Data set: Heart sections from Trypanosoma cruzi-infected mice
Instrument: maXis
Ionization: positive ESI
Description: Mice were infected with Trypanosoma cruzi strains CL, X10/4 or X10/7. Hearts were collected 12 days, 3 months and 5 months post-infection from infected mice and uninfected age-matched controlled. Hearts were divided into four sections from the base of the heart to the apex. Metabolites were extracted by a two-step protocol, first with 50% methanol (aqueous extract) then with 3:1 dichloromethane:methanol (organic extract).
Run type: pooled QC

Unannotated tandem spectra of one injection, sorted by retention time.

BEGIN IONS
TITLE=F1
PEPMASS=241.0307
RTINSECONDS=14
84.9608 100
86.9927 13
95.0862 17
97.0657 15
105.0042 41
120.9563 18
123.0307 17
125.0277 13
128.0799 14
128.9452 19
131.0752 17
131.9723 15
144.9810 20
150.9770 13
152.9907 21
153.0057 28
160.1222 13
162.9937 40
163.9952 36
166.9295 16
168.0577 54
172.9949 19
182.9601 16
183.0078 14
183.9925 21
186.9898 18
190.9892 16
192.9902 14
195.0543 19
200.9687 13
200.9916 13
204.9292 15
205.0299 13
212.9366 18
213.9352 26
218.9851 51
END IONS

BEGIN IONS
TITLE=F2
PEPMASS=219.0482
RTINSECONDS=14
77.0392 63
78.0075 14
84.9599 28
92.9636 17
93.0698 18
95.0510 39
96.0560 21
100.0257 16
101.9503 16
102.0212 24
103.0216 26
105.0454 68
114.9856 27
117.9476 15
120.0282 44
121.0340 35
128.9938 14
132.9168 15
135.0048 17
135.0280 16
145.9852 15
147.0541 38
153.0107 17
156.9933 15
162.9933 100
166.9477 16
166.9810 25
171.0888 15
172.9931 16
174.0664 16
178.9928 17
190.9878 25
192.9880 26
206.1649 17
213.0621 19
219.0472 31
END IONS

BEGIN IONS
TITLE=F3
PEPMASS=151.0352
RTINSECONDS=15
82.0131 34
84.9473 5
86.9641 7
86.9925 58
87.9901 5
96.9877 22
97.0071 12
100.0252 18
105.0028 54
105.9622 4
106.0053 20
110.0055 17
111.0435 5
114.9943 5
118.0327 33
119.0366 5
123.0140 100
124.0086 13
128.0207 18
131.9650 6
132.9958 5
133.1006 8
146.0279 14
147.0459 6
END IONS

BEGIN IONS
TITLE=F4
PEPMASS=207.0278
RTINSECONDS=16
82.0130 31
90.9475 9
100.0252 18
106.0220 7
118.0320 12
123.0127 13
129.0232 8
129.0518 18
129.0674 14
134.9960 18
147.9692 12
166.0012 20
174.9834 9
181.9961 34
182.9822 7
184.0118 100
185.0147 25
188.0413 14
200.0061 7
202.0211 11
END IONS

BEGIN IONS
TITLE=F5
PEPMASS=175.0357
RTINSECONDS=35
76.0742 18
79.0523 18
84.9598 49
88.0201 100
90.9456 8
92.8971 11
96.9939 17
97.0817 11
100.9396 14
100.9900 8
111.9549 12
112.9664 13
113.9646 15
121.0367 11
122.0104 42
128.0183 12
129.9721 5
130.0645 4
132.9847 14
133.9468 11
135.0005 10
136.9539 13
143.0720 8
145.0139 6
146.9097 11
146.9485 19
146.9943 15
149.0290 11
164.9492 9
168.9794 16
169.9464 11
175.0358 9
END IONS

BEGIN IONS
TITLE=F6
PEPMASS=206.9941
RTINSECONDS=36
80.9651 13
85.0272 11
88.9697 31
89.9476 13
90.9471 100
91.0567 18
99.9473 12
100.9655 10
102.9702 16
103.0582 12
104.9624 11
108.9610 27
111.0408 12
113.9614 12
114.9974 10
116.9645 66
118.9438 11
118.9770 30
119.0596 11
125.9476 9
126.9659 12
131.9734 10
132.9578 39
133.9428 14
134.9738 46
142.9618 9
150.9681 42
152.9700 11
153.9644 14
161.0009 13
167.9731 11
179.0060 9
180.1520 12
188.9812 18
198.8992 12
203.8805 9
END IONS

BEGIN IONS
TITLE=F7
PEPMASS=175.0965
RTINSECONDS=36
79.0537 7
84.9585 56
88.0220 100
90.9437 5
100.9350 14
107.9474 6
108.9574 6
114.9710 11
120.9775 9
121.9634 6
122.0090 31
130.9836 9
133.0647 7
134.9586 7
135.9884 6
136.9307 6
136.9519 9
138.9635 6
146.9395 7
146.9726 6
146.9964 6
148.9395 11
156.9813 14
158.8742 7
159.9625 5
163.9852 6
164.9523 8
165.9431 5
END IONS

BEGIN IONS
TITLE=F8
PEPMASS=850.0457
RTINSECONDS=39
159.0266 4
208.9644 6
236.9559 6
245.9358 15
247.9330 6
317.9337 7
369.9523 4
386.1709 5
443.8870 4
523.9641 4
543.9633 10
563.9647 6
583.9673 4
675.9724 9
693.9888 10
695.9877 5
807.9984 100
808.8585 5
808.9922 21
850.0510 4
END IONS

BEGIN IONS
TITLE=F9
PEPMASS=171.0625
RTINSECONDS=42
81.0537 15
81.0683 17
84.0529 10
84.9595 100
88.9612 15
89.9317 9
90.9466 11
96.9989 15
97.9656 12
99.0795 13
102.9685 16
107.9576 14
109.9581 27
113.9433 12
116.9932 9
120.9765 5
121.0106 9
124.9652 15
125.0167 23
125.0917 11
125.9530 10
126.9445 45
130.9316 15
137.0599 10
142.9432 11
146.9407 12
162.9234 12
171.0659 15
END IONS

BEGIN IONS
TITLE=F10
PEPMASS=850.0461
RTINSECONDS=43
104.0290 4
173.9893 4
175.9873 14
182.9692 5
245.9376 27
246.9158 6
247.9313 11
254.9781 6
266.9310 9
269.9326 5
291.9153 5
317.9378 9
411.8873 5
431.9452 5
451.9559 5
523.9436 5
543.9659 6
563.9720 12
565.9794 4
655.9764 8
675.9824 23
676.9884 6
695.9905 6
807.9998 100
809.0010 12
810.0099 6
END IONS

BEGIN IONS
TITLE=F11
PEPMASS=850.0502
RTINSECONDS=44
95.0093 4
164.9543 6
175.9919 4
182.9677 7
183.9570 5
201.9636 6
236.9573 5
245.9384 13
247.9312 4
248.9190 8
291.9339 4
299.9265 8
319.9342 8
339.9367 6
411.9502 7
421.3138 4
428.5140 4
431.9486 9
451.9632 6
543.7372 4
543.9581 11
544.9658 4
675.9663 8
694.0021 6
807.9993 100
809.0024 17
END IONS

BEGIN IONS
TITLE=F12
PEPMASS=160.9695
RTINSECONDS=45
74.9525 30
81.9388 7
84.9694 11
90.9463 39
91.0534 14
91.9482 9
94.9626 7
97.9678 40
100.0777 9
102.9573 9
103.0242 13
105.0040 9
106.9771 9
108.9567 44
113.9640 100
115.9778 12
116.9716 7
117.9764 9
118.9141 7
118.9439 32
131.0743 9
131.9750 75
132.9746 12
133.0049 8
135.9652 9
136.9539 33
137.9526 9
143.9559 5
151.0404 7
151.9805 10
154.9651 19
END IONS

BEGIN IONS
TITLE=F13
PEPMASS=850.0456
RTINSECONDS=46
95.0094 4
125.9902 5
135.0022 5
155.9862 5
189.0346 4
212.9153 8
230.9249 4
244.9382 4
245.9300 5
247.9353 6
249.9077 6
249.9735 5
254.9700 7
267.0184 4
307.9898 4
319.9372 6
320.9273 6
339.9344 11
376.8117 5
418.8111 6
425.7746 4
431.9420 5
469.9625 5
514.9651 4
523.9619 7
543.9598 17
549.1183 5
564.9738 4
584.9357 4
652.7661 4
675.9773 17
694.9979 6
808.0027 100
809.0133 13
810.0000 5
850.0452 13
END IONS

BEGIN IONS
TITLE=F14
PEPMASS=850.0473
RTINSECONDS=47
153.0026 5
175.9863 4
183.9515 4
234.9633 5
245.9392 19
246.9193 9
247.0025 4
247.9312 6
248.9220 5
263.9491 6
264.9270 4
299.9333 7
317.9323 5
319.9328 7
431.9416 5
451.9513 7
523.9573 5
543.9656 5
563.9572 7
655.9742 8
675.9775 16
678.9637 4
693.9864 5
807.9994 100
809.0014 16
810.0125 6
850.0425 6
END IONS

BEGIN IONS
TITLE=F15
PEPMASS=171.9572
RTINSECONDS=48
80.9369 23
82.9460 23
84.9598 100
89.9583 12
98.9470 5
100.9503 10
102.9352 9
102.9698 7
105.0649 12
109.0974 11
125.9582 11
126.9451 40
130.9325 9
131.9739 12
133.0117 11
136.9335 8
138.9902 16
141.9717 9
144.9471 24
148.9416 21
153.9517 19
162.9664 14
163.9645 15
167.9462 23
END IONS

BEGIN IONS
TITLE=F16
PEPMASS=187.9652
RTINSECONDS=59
74.9497 10
83.9622 16
88.9667 11
90.9485 50
97.9708 48
99.0016 10
108.9529 19
113.9651 70
115.9800 24
118.9409 53
118.9654 63
119.9425 11
119.9749 11
121.9659 8
122.9597 15
126.9666 5
131.9760 100
134.9582 8
136.9255 10
136.9544 24
136.9772 12
138.9612 14
141.9971 21
146.9438 13
153.9824 17
159.9672 30
167.0169 13
168.9228 12
170.9180 19
172.9541 9
177.9754 10
END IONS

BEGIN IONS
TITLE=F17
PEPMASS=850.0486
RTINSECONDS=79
153.0038 5
155.9785 5
161.0351 4
175.0090 7
175.9942 5
185.9533 5
212.9201 6
236.9566 7
243.9431 4
244.9197 5
245.9352 14
246.9202 5
247.9370 7
248.9174 4
257.9440 4
258.9212 5
266.9263 5
313.9408 5
319.9342 9
359.9455 5
411.9411 5
420.7719 5
493.9721 4
501.0226 5
543.9634 6
577.3599 4
635.9688 6
655.9789 5
675.9748 25
695.9793 5
800.0181 5
808.0009 100
809.0120 12
850.0515 13
END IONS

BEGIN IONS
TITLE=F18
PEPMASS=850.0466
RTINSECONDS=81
95.0098 7
175.9912 8
245.9379 14
246.9206 5
248.9128 4
256.9614 6
317.9375 4
319.9326 6
337.9470 6
339.9434 4
359.9482 5
431.9460 7
563.9713 6
655.9705 5
675.9758 17
676.9844 4
808.0018 100
808.9977 16
809.0656 4
850.0350 16
END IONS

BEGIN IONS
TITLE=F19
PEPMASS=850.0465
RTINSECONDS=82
90.0183 4
175.9891 7
234.9566 5
243.9397 7
245.9358 12
246.9219 9
247.9367 7
255.9820 7
264.9333 8
266.9321 5
299.9290 8
317.9310 4
319.9324 5
339.9375 5
451.9571 5
563.9695 7
655.9666 8
675.9863 20
693.9774 9
808.0026 100
809.0101 18
850.0469 8
END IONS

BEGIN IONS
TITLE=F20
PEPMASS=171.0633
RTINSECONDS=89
79.0527 9
80.9314 9
84.9597 100
86.9929 10
88.9542 10
90.9035 8
98.9505 8
102.9391 8
102.9709 10
106.9688 12
107.9594 7
109.9575 13
112.9294 9
126.9443 9
127.9847 10
128.9317 7
129.9361 7
130.9331 10
138.9466 7
144.9533 10
154.9142 12
164.9855 12
171.0636 18
END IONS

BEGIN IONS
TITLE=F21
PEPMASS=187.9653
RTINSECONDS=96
74.9502 17
78.9502 9
84.9586 10
88.9538 10
90.9484 18
92.0558 13
93.0227 13
95.0139 11
97.9686 16
100.8923 10
102.9530 10
106.9763 11
108.9574 32
108.9790 9
111.0446 10
113.9626 64
114.9651 14
115.9781 18
116.9664 9
117.9306 12
118.0667 18
118.9443 22
119.0619 10
121.9648 9
122.9373 14
125.9577 10
131.9743 100
133.9786 11
135.9459 13
136.9543 35
141.9537 12
146.0555 10
146.9961 11
155.9646 15
159.9701 11
170.9206 10
END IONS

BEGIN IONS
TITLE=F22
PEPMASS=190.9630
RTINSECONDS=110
74.9524 14
84.9598 43
86.9899 13
88.9687 10
89.9436 9
90.9471 100
100.9703 26
100.9853 10
102.8902 9
104.0229 11
105.0023 9
105.9648 26
106.9558 9
106.9798 14
108.9592 13
116.9637 43
118.9436 15
118.9780 29
121.9646 34
123.9644 26
126.9364 11
128.9584 10
131.9645 11
133.0634 8
134.9750 51
136.9521 15
136.9921 13
137.0160 9
143.9710 8
144.9506 19
146.9767 9
152.9840 20
154.9622 13
162.9681 26
164.9497 12
180.9790 19
END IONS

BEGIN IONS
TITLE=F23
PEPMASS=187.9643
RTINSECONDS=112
74.9508 25
84.9440 14
84.9627 20
85.9518 14
86.0583 15
86.9433 19
86.9712 15
90.9470 100
93.0408 12
96.9559 15
97.9662 75
98.9746 33
108.9576 45
110.9618 14
113.9639 75
117.9573 16
118.9433 49
121.9644 21
124.9578 12
124.9878 15
131.9745 60
133.1056 15
133.9744 28
136.9524 62
136.9923 13
140.0504 14
142.9793 14
144.9232 12
146.0694 20
147.9860 20
153.9684 12
154.9639 15
159.9653 29
161.9715 14
162.9598 15
163.9555 20
END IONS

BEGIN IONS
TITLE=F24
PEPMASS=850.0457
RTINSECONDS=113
138.8273 5
175.9946 5
234.9625 7
242.9391 4
243.9336 6
245.9420 10
246.9217 6
247.9295 4
248.9139 6
299.9245 6
431.9437 7
543.9636 6
655.9672 4
675.9819 5
808.0022 100
809.0073 13
810.0027 5
850.0519 7
END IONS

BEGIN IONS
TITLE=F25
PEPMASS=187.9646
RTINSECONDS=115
90.9492 22
95.0150 12
96.8936 14
97.9486 14
97.9695 64
98.9491 7
98.9731 29
100.9419 11
102.0658 13
113.9622 63
114.9458 13
115.9764 46
117.9646 12
118.9385 24
118.9692 11
119.9468 37
121.9650 10
122.9600 13
124.9665 13
126.9706 14
131.9753 100
132.9003 11
133.0028 15
134.9736 28
136.9459 11
140.9502 15
140.9851 19
141.9598 26
145.9391 13
149.9880 9
154.9638 29
157.9616 9
159.9657 32
160.9720 8
163.9423 15
181.9503 10
END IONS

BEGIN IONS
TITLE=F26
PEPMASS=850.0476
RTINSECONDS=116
154.9959 4
173.0128 5
175.9892 4
180.9722 4
185.9534 6
203.0329 5
232.9206 13
245.9428 6
247.9245 8
257.9579 4
299.9312 5
313.9285 5
315.9445 6
317.9355 7
319.9289 15
324.9172 5
357.9616 5
369.9306 5
391.9490 5
431.9731 8
451.9584 5
452.9449 4
523.9601 6
536.3324 4
543.9550 16
563.9084 5
563.9733 8
583.1118 5
655.9925 5
675.9902 12
676.9957 6
693.9965 7
807.9966 100
809.0013 21
810.0060 5
850.0409 5
END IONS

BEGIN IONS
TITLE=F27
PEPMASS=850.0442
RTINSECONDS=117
173.9904 5
175.9923 7
194.0037 5
233.9859 4
245.9372 25
254.9703 4
263.9474 7
266.9256 4
299.9319 7
318.9207 4
343.1612 4
357.9535 7
359.9486 6
396.3537 4
408.9914 7
432.9498 5
451.9479 9
454.9300 4
503.7552 5
543.9620 8
574.7738 4
655.9872 8
657.8341 4
675.9835 25
789.9901 5
808.0021 100
809.0001 13
850.0546 5
END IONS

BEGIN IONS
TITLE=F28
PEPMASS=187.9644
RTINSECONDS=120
74.9538 18
78.9502 11
84.9585 15
90.9504 49
90.9808 12
91.9509 7
95.0853 7
96.9539 11
97.9686 38
100.9516 9
108.9564 16
113.9630 30
115.0513 9
115.9785 22
116.9460 8
118.9427 46
118.9678 29
122.9711 10
129.9963 10
130.9765 8
131.9743 75
132.9428 7
134.9767 7
136.9527 100
141.9590 9
142.9735 11
151.9600 10
153.9413 6
154.9640 29
160.9868 9
170.9150 11
178.9826 9
183.9606 9
END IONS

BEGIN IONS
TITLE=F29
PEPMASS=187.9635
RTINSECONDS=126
84.9575 16
90.9479 59
95.0709 16
97.9676 54
98.9708 19
99.0200 24
100.9436 36
106.9603 13
108.9603 33
113.9631 100
115.9617 19
115.9789 29
116.9678 14
118.9409 38
119.9728 32
121.9667 44
126.9560 12
128.9394 12
128.9909 21
131.9731 33
133.9890 13
134.9773 16
136.9550 86
144.9520 14
146.9748 28
149.9861 19
153.9523 15
154.9615 14
158.9688 16
159.9698 14
161.0082 12
162.9640 16
170.9780 13
174.9856 20
176.9453 19
176.9761 17
END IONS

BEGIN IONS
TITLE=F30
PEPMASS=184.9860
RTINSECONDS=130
74.9533 15
85.0287 11
90.9687 10
91.9433 12
93.9545 27
97.9647 22
98.9599 5
98.9840 9
100.9476 14
106.9617 12
108.9571 9
113.0345 13
113.9632 23
114.9661 15
116.9702 100
117.0593 14
117.9778 46
118.9433 12
118.9680 17
119.9446 9
120.9485 17
126.9683 7
128.1074 9
128.9463 9
132.9743 25
134.9581 15
134.9873 12
136.9548 21
137.9573 12
139.1127 9
140.9879 7
143.9144 9
144.0562 9
166.9697 11
174.9805 10
175.9751 12
END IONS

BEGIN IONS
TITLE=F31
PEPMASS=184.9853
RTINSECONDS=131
84.9597 24
90.9473 60
91.9455 11
92.9457 9
97.9666 17
98.9722 18
100.9433 13
105.9345 10
106.9689 14
108.9573 38
109.9572 9
110.9085 11
113.9646 27
114.9651 46
115.9763 14
116.9698 100
117.9808 71
118.9437 28
119.9748 18
125.9582 13
126.9623 13
131.9728 36
132.9767 51
135.9889 16
136.9525 20
138.0949 16
138.9543 10
142.9607 26
142.9804 16
144.9483 12
148.9613 11
156.9631 30
160.9730 12
174.0629 11
174.9738 11
179.9827 9
END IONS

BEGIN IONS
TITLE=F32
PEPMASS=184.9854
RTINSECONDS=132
74.9551 24
75.9511 8
76.9521 7
81.0333 9
85.9476 8
90.9468 34
91.0519 9
92.9497 9
93.9572 9
98.9684 31
100.9893 11
102.9568 17
107.0498 8
108.9558 18
113.9668 19
114.9622 46
115.9740 11
116.9717 100
117.9796 29
119.9439 15
123.0735 14
126.9678 7
127.9750 14
129.9695 8
130.9448 10
131.9731 15
132.0881 10
132.9748 15
133.9744 8
135.9742 7
137.9562 9
142.9604 10
148.9613 8
159.9595 10
161.9710 18
174.9816 18
END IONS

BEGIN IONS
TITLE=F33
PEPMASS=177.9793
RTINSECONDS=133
74.9721 8
84.9248 7
84.9570 14
86.0031 11
89.9389 9
90.9501 29
91.0527 100
95.0093 12
97.0052 9
98.8994 9
98.9812 9
99.0009 10
105.0026 11
108.9591 14
109.9770 8
119.0275 12
119.0505 22
119.9455 12
121.9551 8
122.0194 12
131.0185 8
131.0415 7
132.0189 11
132.9545 7
133.0113 12
136.9483 9
138.0461 13
144.0939 9
150.9708 18
150.9969 8
151.0201 8
154.9652 12
154.9838 6
160.9957 10
167.0278 12
174.9852 8
END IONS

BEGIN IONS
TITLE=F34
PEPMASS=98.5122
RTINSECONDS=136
78.0094 8
86.0064 12
87.0033 100
90.9486 69
91.9488 10
95.0136 12
96.0102 93
97.0070 11
END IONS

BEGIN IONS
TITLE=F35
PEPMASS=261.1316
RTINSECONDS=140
81.0679 11
83.0867 12
84.0793 11
90.9450 12
93.0693 11
96.0431 12
103.0068 18
105.0002 12
105.0673 12
107.9519 14
111.0230 11
120.0807 12
123.0117 13
129.1007 14
132.9927 14
137.0645 14
138.9550 11
139.0748 24
144.0621 18
145.0179 11
148.9605 13
153.0540 12
155.0661 13
167.1038 12
168.0811 15
172.1115 11
176.0060 11
178.9975 11
188.0689 14
193.0353 14
195.9888 14
205.0194 13
205.0921 12
240.0170 12
242.9413 11
261.1342 100
END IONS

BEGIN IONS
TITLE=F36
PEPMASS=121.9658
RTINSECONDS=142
77.0381 5
78.0321 4
79.0402 6
79.0531 7
80.0493 91
80.9292 9
80.9428 17
82.0572 5
90.9473 9
92.0533 6
93.0554 6
95.0614 5
96.0442 28
98.9469 30
99.9489 5
103.9517 11
105.0580 6
106.0638 11
107.0715 39
108.0785 6
114.9812 4
116.9526 5
117.9675 8
121.9661 100
END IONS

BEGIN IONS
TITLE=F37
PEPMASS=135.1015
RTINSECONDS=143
74.9381 26
78.0331 15
83.9279 13
84.9232 22
90.9473 39
91.0545 51
91.9503 15
93.0612 26
93.1288 6
94.9438 11
97.9708 15
100.9502 17
106.0691 28
108.9563 19
110.9119 36
112.0293 15
113.9627 35
116.9663 16
118.0681 26
118.9396 23
120.0798 39
120.9473 24
121.0891 41
123.9633 100
124.9675 14
128.9492 10
129.9471 18
131.9745 68
135.0993 49
END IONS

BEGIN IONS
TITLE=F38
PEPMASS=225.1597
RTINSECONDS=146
74.9518 9
87.0453 20
90.9480 15
92.0463 10
93.0666 12
95.0597 13
97.0686 14
97.9648 29
99.0823 10
106.9779 9
108.9582 37
110.0641 12
113.9646 40
114.9437 16
116.9740 30
121.0979 9
128.0619 10
131.9686 10
133.1021 10
135.0019 10
135.9430 13
143.0528 11
148.9611 10
159.9651 11
163.0078 13
179.1580 10
183.0198 11
188.1098 10
189.1475 12
200.9832 10
201.9925 12
207.0632 10
208.1710 10
209.1659 12
223.1900 19
225.1612 100
END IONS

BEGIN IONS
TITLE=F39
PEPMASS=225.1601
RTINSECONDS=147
81.0703 9
83.0491 8
87.0416 6
88.9702 6
93.0689 7
95.0602 5
95.0867 10
97.9680 7
105.0763 5
107.0566 9
109.0377 7
109.0748 7
109.0995 6
115.0498 5
116.9751 5
117.0133 6
118.9413 7
122.0855 5
128.9667 5
129.9780 5
130.9435 5
131.0509 5
131.9721 6
134.9735 5
135.0465 6
136.9570 5
137.0291 5
137.0822 8
139.1137 11
151.0306 5
153.0728 5
165.1360 10
179.1532 7
183.9729 8
207.1444 14
225.1603 100
END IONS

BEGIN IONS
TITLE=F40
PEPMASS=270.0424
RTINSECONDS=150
74.9522 16
90.9468 35
91.0516 15
95.0147 9
98.9533 9
100.9698 23
102.9700 9
108.9566 9
121.0634 11
128.9636 8
130.9795 31
134.9748 13
134.9900 20
138.9849 15
141.0008 11
148.9883 11
152.9946 12
154.9853 8
156.9957 18
162.9676 8
166.9774 12
171.0096 11
172.9886 23
175.0079 9
183.0095 16
184.9849 18
185.0294 12
187.0061 9
199.0057 9
205.0176 9
211.0045 31
229.0167 63
230.0233 16
247.0261 100
248.0374 15
265.0381 44
END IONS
